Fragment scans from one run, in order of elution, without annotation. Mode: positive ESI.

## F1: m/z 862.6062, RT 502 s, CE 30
184.0730:999 249.9518:96 123.6736:67

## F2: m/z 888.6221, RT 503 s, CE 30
184.0732:999 185.0770:73 831.5753:44 184.0424:25 546.5557:20 678.4948:19 228.2340:18 853.3342:18

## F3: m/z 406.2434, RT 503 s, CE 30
306.1717:999 102.1274:938 166.7608:901 81.8260:874 56.1937:849 68.8032:814 80.4556:783

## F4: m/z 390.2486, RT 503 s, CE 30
149.0230:999 167.0335:162 88.1121:118 175.0581:83

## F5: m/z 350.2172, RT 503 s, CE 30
71.6423:999 244.1091:979

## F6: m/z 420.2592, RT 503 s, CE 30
355.2732:999 387.7359:986 347.0368:983 277.1998:968

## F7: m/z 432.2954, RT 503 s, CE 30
88.1120:999 115.0753:318 128.0860:306 189.7741:297 167.1586:275

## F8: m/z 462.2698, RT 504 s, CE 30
87.0367:999 88.1126:859 161.0686:741 207.2390:724 377.1437:676 99.8916:673

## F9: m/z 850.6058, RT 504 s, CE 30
184.0732:999 355.0701:57 392.2025:45 354.9064:44 277.2502:44

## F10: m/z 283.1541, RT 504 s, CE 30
55.1819:999 53.2499:900 104.0307:893 67.2052:811

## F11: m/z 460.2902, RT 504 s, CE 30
159.0652:999 88.1122:807 206.8040:399 63.0274:386

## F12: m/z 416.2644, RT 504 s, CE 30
88.1118:999 53.0738:649 334.3421:485 124.2916:476

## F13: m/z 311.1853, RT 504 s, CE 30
73.4940:999 57.8063:985 106.4571:886 63.0855:874

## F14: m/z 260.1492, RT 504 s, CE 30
230.3276:999 139.3893:975 91.7298:967

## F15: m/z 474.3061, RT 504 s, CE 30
88.1116:999 237.1830:853 103.7450:775

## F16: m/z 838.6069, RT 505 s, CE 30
184.0731:999 184.0521:43 180.1094:23 154.0935:23 185.0761:23 179.9924:19

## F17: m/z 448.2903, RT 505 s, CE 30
88.1120:999 149.0229:843 150.0272:445 167.0340:412

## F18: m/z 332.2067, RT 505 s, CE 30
127.0746:999 173.0956:937 167.4742:860 71.9922:809 94.8399:779

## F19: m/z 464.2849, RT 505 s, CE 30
88.1112:999 360.2864:773 156.9427:741 285.7229:741 146.1293:670

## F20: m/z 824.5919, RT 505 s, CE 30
184.0731:999 185.0764:39 99.2323:37 269.5907:36 199.3058:32 328.0117:31

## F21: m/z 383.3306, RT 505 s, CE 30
383.3321:999 93.9069:237 69.5208:218 154.6232:211 86.9321:193

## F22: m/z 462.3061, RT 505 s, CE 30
399.8936:999 322.0690:967 127.0039:885 130.9755:820

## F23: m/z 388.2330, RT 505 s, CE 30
88.1120:999 192.0123:483 66.2045:481 50.1916:468 67.7274:454

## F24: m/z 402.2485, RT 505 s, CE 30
102.1272:999 83.8931:950 218.2405:894 61.0569:878 65.0301:873

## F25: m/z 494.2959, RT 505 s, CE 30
77.6888:999 240.1070:941 80.5753:881

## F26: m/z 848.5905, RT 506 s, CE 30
184.0730:999 514.7988:237 157.1587:209 477.5039:204 137.1471:203 462.8572:202

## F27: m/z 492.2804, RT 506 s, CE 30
86.5078:999 102.1274:993 54.5518:958 145.2444:956 60.8849:892 147.7885:890 53.4820:870 280.3102:868 75.5236:849

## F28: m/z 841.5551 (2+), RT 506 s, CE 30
184.0731:999 669.4853:229 670.4897:107 793.4797:81 185.0761:79 658.4961:67 852.5485:66 528.3437:64 853.5539:57 647.5040:44

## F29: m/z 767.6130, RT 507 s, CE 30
184.0732:999 185.0765:124 86.0964:33 146.1173:25 124.9996:20 767.6080:13 340.3210:11

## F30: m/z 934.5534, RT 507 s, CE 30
669.4841:999 793.4803:457 146.9820:400 852.5494:396 184.0737:266 670.4909:155 647.4991:151 326.7974:132 194.8895:130 618.9038:126

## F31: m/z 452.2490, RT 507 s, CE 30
154.0666:999 76.1209:840 133.0070:839 95.4426:828 114.8570:798 71.6261:714

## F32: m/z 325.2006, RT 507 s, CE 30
123.0813:999 186.0490:973 55.3786:804 53.5341:709

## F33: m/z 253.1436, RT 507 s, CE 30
53.5838:999 202.2372:891 209.9353:890 60.4399:792 92.5622:791 54.5098:727 58.8757:717

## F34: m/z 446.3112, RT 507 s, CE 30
244.2684:999 97.3788:972 51.5465:925 93.8490:900

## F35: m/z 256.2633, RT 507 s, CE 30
256.2619:999 111.0435:260 106.8560:174 137.9270:169

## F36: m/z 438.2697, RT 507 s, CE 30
133.0857:999 89.0598:794 255.1573:675 77.8870:656 99.0348:650 202.8816:583 83.0288:547

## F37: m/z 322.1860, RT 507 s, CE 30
98.5547:999 73.2414:939 148.1885:907 66.0609:903 303.5547:899 279.3547:875 168.1312:868

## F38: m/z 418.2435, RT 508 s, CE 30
88.1119:999 97.0647:691 180.1548:643 95.9627:630 271.7244:628 412.6577:601

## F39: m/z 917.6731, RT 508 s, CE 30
184.0736:999 479.3008:399 603.7964:382 757.4046:373 539.4453:362 169.8524:346

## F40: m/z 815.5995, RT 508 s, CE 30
184.0731:999 632.4733:312 146.9820:246 185.0761:115 86.0965:104 756.4709:72 631.4736:31 633.4787:30 708.2318:26 260.3168:20

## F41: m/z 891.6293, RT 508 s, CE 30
184.0734:999 185.0766:276 382.1512:164 727.0698:147 579.1066:123

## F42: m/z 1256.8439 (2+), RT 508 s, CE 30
184.0731:999 669.4853:376 852.5417:248 793.4757:169 528.3446:167 853.5552:143 524.3157:116 670.4895:110 794.4863:106 830.5740:105

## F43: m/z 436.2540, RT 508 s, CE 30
149.0234:999 131.1042:551 54.4031:497 67.2991:473 229.3776:447

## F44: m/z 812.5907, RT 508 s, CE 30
184.0730:999 343.8683:118 475.5187:113 167.1093:104

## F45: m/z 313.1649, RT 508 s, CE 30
97.9839:999 238.3786:999 132.9192:971 111.0433:958 78.5161:947 241.5063:914 57.1758:884

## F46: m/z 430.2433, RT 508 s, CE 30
88.1127:999 73.6287:863 86.1301:810 126.2362:788 75.8603:781 191.7415:759 51.7550:715 111.9648:710

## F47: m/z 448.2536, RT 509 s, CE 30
149.0234:999 88.1116:543 386.9751:434 277.0172:351 174.0365:344 68.0226:329

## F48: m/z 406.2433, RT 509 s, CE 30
190.5812:999 400.5252:959 54.5099:892

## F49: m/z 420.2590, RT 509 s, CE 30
89.8301:999 89.2025:881 115.8925:819 216.0861:769 81.6929:736

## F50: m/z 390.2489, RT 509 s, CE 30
149.0233:999 71.0859:240 55.4216:152 202.7189:149 75.0704:144 84.6216:144 172.3051:141 92.5901:137 70.5351:136

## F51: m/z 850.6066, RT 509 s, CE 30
184.0731:999 299.0613:61 529.3546:48 528.3467:44 285.0148:41 359.0240:40 524.3151:39 480.4489:35

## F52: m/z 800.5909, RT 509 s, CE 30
184.0731:999 122.8085:76 441.6913:71 90.8537:69 93.9284:68 108.7117:68 96.6547:66 112.4141:60 167.5309:58

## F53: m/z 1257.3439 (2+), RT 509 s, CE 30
184.0732:999 670.4933:190 669.4827:178 852.5500:171 793.4800:169 853.5569:155 524.3167:113 528.3422:107 830.5734:89 185.0753:78

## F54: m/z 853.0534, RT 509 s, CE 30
669.4852:999 146.9816:768 670.4882:522 793.4777:202 794.4785:118 647.5025:81 648.5042:41 363.2894:36 491.2543:28 487.2240:28

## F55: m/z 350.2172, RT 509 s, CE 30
320.6591:999 164.9241:983 62.9167:892 83.4333:883 165.4828:847

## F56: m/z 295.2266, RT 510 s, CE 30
86.6566:999 161.5699:869 52.3492:837 50.9575:804 52.7852:762 273.9484:759 165.0976:699

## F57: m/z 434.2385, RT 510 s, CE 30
341.1808:999 215.6260:682 147.2558:666 146.6531:658 145.0997:624 267.3480:583 324.3207:583

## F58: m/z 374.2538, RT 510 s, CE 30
93.4845:999 82.7442:912 229.2574:842 119.8972:769 64.8020:739 284.4756:720 199.2642:703 130.0340:700

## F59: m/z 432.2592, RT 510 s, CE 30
88.1114:999 103.0768:583 179.0343:577 256.7032:548

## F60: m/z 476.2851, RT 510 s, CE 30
69.4258:999 111.4000:912 204.4562:872 347.8898:847 83.8071:800 114.9411:797 152.7089:760

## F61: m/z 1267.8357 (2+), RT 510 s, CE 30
669.4828:999 852.5471:684 793.4781:650 853.5537:550 670.4899:425 794.4851:235 2198.8762:154 793.6577:138 421.3598:121

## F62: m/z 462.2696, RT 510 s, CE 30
154.1181:999 179.4919:926 126.0583:922 60.3272:857 58.2677:853 71.1230:820 61.5363:811

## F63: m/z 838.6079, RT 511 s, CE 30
184.0731:999 315.6174:22 258.1759:18 196.5406:17 113.3524:16 142.4615:16

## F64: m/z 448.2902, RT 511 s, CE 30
88.1119:999 181.1696:384 52.1444:380

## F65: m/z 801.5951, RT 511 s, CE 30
184.0733:999 619.4710:899 146.9813:671 86.0965:276 743.4594:224 597.4890:223 619.5902:118 661.4744:94 262.9669:92 701.2502:86

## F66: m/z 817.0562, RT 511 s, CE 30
184.0731:999 146.9813:255 633.4767:223 86.0962:122 185.0769:96 757.4805:59 669.4825:57

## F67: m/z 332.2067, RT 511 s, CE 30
299.5179:999 71.3250:911 96.1451:898 106.1999:892 166.2573:859 82.9933:856 52.0358:855 56.8854:850

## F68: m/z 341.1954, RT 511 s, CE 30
79.7602:999 100.0900:993 82.0950:960 297.3416:955

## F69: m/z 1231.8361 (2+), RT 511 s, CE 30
184.0732:999 669.4820:215 670.4918:158 334.2064:155 852.5474:150 309.0142:146 182.2068:132

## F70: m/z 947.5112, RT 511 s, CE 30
184.0730:999 300.0146:119 524.3167:91 301.0130:74 525.3178:50 830.5805:49 151.1876:43

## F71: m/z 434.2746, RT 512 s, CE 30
137.2096:999 64.0391:914 63.9963:834 97.9996:803 71.1224:792

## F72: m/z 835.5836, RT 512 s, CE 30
184.0730:999 186.0775:523 185.0763:483 553.1323:106 204.0556:89 107.0455:87 323.8596:82

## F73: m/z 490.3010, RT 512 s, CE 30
88.1121:999 263.8095:866 217.9305:838 263.0503:829

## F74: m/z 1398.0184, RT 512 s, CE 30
184.0732:999 830.5760:88 529.5336:24 382.7712:18 158.1248:17 423.4627:17

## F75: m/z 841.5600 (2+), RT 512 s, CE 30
184.0731:999 669.4885:194 793.4818:135 852.5529:120 853.5547:80 830.5765:70 670.4973:58 524.3113:56 859.9734:49 993.2188:48

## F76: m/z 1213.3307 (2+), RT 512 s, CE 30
184.0726:999 669.4966:209 1287.1879:156 450.7260:136 469.1836:130

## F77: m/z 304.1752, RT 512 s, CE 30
113.0602:999 281.5640:803 85.2520:754

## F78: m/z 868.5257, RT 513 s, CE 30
162.9561:999 184.0736:760 809.4595:323 389.1958:260 109.0266:259 141.0740:231 104.9876:222 366.7926:213

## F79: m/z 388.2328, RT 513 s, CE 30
88.1121:999 61.5206:748 125.2392:706 68.4062:635 76.0327:632

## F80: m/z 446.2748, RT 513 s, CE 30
88.1112:999 307.1605:912 90.8713:867 173.8061:860 95.9102:789

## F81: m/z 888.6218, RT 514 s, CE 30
184.0732:999 830.5687:51 124.9998:13 185.0761:11

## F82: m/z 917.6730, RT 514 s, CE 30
839.0366:999 895.0740:924 184.0733:842 116.1503:826 196.9055:823 734.3727:808

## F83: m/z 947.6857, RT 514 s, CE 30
184.0731:999 300.0133:105 301.0146:82 830.5823:73 524.3170:62 528.3408:56 383.0492:51 109.9359:48 340.8941:43 162.0246:40

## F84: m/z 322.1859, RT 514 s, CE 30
94.1235:999 67.8303:988 176.7491:881 136.9384:836 96.8460:808

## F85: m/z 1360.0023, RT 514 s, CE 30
184.0732:999 185.0765:61 793.5576:51 487.7233:48 460.4157:45 391.2505:43

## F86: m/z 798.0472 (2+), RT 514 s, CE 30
184.0736:999 1495.0745:98 1129.8773:92 363.8253:86 1369.0396:85

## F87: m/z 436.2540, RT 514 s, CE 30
149.0237:999 190.2037:531 262.2671:454 371.2772:425 177.0121:412 223.7409:402

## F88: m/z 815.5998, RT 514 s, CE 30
632.4733:999 146.9816:653 184.0734:419 756.4658:300 631.4709:249 86.0962:226 610.4952:105 633.4741:65 435.1336:40 159.9211:39

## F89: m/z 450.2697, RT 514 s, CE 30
92.8928:999 404.0004:845 318.2451:804 197.9005:749 245.7567:737 390.8605:703

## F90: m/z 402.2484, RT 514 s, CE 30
88.1122:999 63.0352:898 231.5084:891 61.1367:858 85.1561:741 104.2475:701

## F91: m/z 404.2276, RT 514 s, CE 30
88.1118:999 227.2835:959 59.2977:934 86.1053:914 122.3700:791

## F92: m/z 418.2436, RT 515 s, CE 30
248.9725:999 101.0587:883 272.9827:831 246.9948:796 58.9635:772 80.1042:745

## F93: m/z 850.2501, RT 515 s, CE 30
184.0731:999 355.0703:73 792.5546:62 135.0245:31 98.9694:30 118.0250:29

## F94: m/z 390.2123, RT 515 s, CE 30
149.0230:999 88.1118:130 167.0339:126 252.7718:108 235.2086:106

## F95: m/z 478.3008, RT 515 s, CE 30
88.1120:999 448.8237:393 106.8617:330 439.7769:304

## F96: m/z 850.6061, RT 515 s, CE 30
184.0732:999 792.5635:42 355.0731:32 606.5225:23 93.9986:21 500.4042:21 403.9433:21

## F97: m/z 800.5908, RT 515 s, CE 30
184.0731:999 742.5411:46 473.1882:31 86.0966:26 439.7536:25 596.9454:24 119.1290:22 101.8716:21

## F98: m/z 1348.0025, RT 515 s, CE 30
184.0730:999 781.5588:49 185.0779:48 599.1310:37 501.8829:31

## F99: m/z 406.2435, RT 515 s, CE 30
83.1123:999 192.9817:938 88.1117:895 62.8864:869

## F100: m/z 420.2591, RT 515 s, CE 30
106.3476:999 148.0202:949 335.9543:875

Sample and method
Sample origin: Caenorhabditis elegans
Acquired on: Thermo Orbitrap ID-X Tribrid
This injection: medium: NGM plates with OP50, 51 mM NaCl; time: day 1 adult; genotype: osm-8(dr170) ptr-23(dr180) double mutant; method: positive mode lipidomics, C18; material: whole worms (day 1 adults); chromatography: Reversed phase; Thermo Accucore Vanquish C18+ UHPLC (100 x 2.1mm, 1.5um)
Title: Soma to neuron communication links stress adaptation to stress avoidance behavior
